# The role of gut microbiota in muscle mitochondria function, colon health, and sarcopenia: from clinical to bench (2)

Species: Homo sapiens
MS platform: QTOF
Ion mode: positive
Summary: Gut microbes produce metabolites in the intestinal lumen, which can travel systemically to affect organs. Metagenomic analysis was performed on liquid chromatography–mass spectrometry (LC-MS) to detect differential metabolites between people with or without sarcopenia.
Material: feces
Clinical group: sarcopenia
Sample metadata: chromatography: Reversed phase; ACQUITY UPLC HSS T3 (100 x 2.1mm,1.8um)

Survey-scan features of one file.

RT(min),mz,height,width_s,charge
10.65,326.306,6.5e4,3,1
10.66,570.457,4.4e3,8,1
10.70,526.431,5.5e3,9,-
10.73,538.387,1.0e4,11,1
10.73,482.405,6.5e3,9,-
10.74,487.360,2.3e3,9,1
10.75,438.379,4.4e3,9,1
10.75,443.334,3.2e3,8,-
10.78,394.353,2.8e3,9,1
10.78,399.308,1.8e3,9,1
10.81,380.316,2.9e3,4,1
10.84,256.263,2.9e3,3,1
10.85,551.265,3.9e3,3,1
10.89,600.417,1.4e4,3,1
10.96,428.316,9.7e3,6,-
10.99,394.332,1.1e4,3,1
11.00,429.319,2.7e3,7,-
11.03,600.416,2.8e3,4,1
11.05,282.279,1.8e4,3,1
11.05,548.241,2.9e3,3,-
11.05,549.247,2.5e3,3,1
11.05,416.313,1.8e3,5,1
11.07,725.517,2.9e3,3,1
11.11,423.362,7.4e3,3,1
11.11,499.339,1.9e3,3,1
11.11,405.351,1.7e3,3,1
11.13,369.298,1.6e4,3,1
11.14,349.273,2.4e3,5,1
11.18,496.420,2.3e3,10,1
11.19,452.394,1.9e3,10,1
11.23,536.278,2.3e4,3,1
11.23,608.286,4.6e3,3,1
11.23,553.279,2.9e3,3,1
11.23,535.270,2.5e3,3,-
11.24,552.272,2.6e3,3,-
11.25,540.446,2.1e3,10,-
11.26,600.417,1.9e3,4,-
11.32,408.370,2.9e3,9,1
11.35,921.792,1.3e5,6,1
11.35,425.379,1.2e5,7,1
11.35,407.368,9.6e3,8,-
11.35,444.392,3.2e3,8,-
11.35,207.174,2.4e3,8,1
11.36,217.195,5.3e3,7,1
11.36,943.771,4.4e3,4,1
11.38,443.389,1.4e4,7,-
11.38,147.117,2.6e3,8,-
11.38,203.180,2.6e3,7,1
11.46,328.321,3.4e3,3,1
11.47,593.275,5.9e3,3,1
11.54,427.357,1.7e4,4,1
11.54,445.368,3.7e3,4,1
11.54,485.360,9.4e3,3,1
11.58,338.342,7.2e3,6,1
11.64,430.332,3.9e3,4,1
11.66,396.347,2.4e3,8,-
11.67,395.313,2.6e3,3,1
11.69,485.360,2.7e3,5,1
11.75,469.329,2.1e3,5,1
11.84,615.459,1.7e3,6,1
11.94,469.329,1.9e3,13,-
12.06,185.115,2.6e3,4,-
12.07,227.126,3.9e3,4,1
12.09,104.108,7.3e3,2,1
12.10,268.999,2.5e4,2,1
12.10,104.993,1.5e4,3,-
12.10,186.995,7.6e3,2,-
12.10,433.005,5.8e3,2,-
12.10,284.972,5.7e3,2,-
12.10,351.002,5.6e3,2,-
12.10,515.008,3.9e3,2,-
12.10,366.976,2.4e3,2,-
12.12,344.984,3.4e3,1,-
12.13,262.981,5.4e3,2,-
12.13,124.024,3.7e3,2,-
12.13,322.990,3.0e3,2,-
12.13,420.970,2.1e3,2,-
12.14,180.978,5.5e3,16,-
12.14,240.987,5.3e3,2,1
12.15,338.968,1.0e4,9,1
12.15,398.976,2.1e3,3,1
12.16,496.956,3.9e3,5,-
12.16,297.991,2.2e3,6,-
12.17,256.965,6.0e4,5,1
12.17,414.954,1.7e4,3,1
12.17,572.943,5.8e3,3,1
12.17,157.018,3.0e3,13,-
12.18,98.976,3.9e4,9,1
12.18,140.002,1.0e4,10,1
12.18,274.937,2.8e3,5,-
12.18,157.974,3.9e3,8,-
12.32,185.115,3.1e3,17,1
12.49,256.964,2.2e3,10,-
12.49,180.978,1.7e3,13,-
12.83,177.948,1.8e3,25,-
12.96,103.956,5.8e3,40,-
13.06,105.954,2.5e3,42,-
